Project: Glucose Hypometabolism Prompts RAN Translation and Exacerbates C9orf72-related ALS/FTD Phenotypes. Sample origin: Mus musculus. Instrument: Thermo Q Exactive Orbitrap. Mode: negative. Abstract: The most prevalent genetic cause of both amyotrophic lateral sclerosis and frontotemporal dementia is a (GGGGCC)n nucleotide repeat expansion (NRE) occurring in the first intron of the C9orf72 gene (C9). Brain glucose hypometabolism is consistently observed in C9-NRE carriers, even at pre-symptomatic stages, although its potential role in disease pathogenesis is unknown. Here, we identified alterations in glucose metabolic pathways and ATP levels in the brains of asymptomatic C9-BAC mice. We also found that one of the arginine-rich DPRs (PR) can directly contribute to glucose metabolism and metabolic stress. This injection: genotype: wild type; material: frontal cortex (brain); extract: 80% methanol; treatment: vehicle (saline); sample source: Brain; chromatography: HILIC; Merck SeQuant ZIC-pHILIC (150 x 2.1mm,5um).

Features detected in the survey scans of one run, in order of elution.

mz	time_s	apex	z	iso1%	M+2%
119.031	1050	2.8e4	-	-	-
122.033	1050	2.7e4	-	-	-
152.072	1050	2.2e4	-	-	-
128.030	1050	1.9e4	-	-	-
125.900	1050	1.8e4	-	-	-
127.015	1051	1.5e5	-	-	-
299.001	1051	6.8e4	-	-	-
286.912	1051	5.6e4	-	-	-
388.892	1051	3.0e4	-	-	-
434.928	1051	2.9e4	-	-	-
208.934	1053	2.0e5	-	-	-
210.931	1053	8.0e4	-	-	-
292.958	1053	6.3e4	-	-	-
387.026	1053	3.5e4	-	-	-
143.991	1053	2.0e4	-	-	-
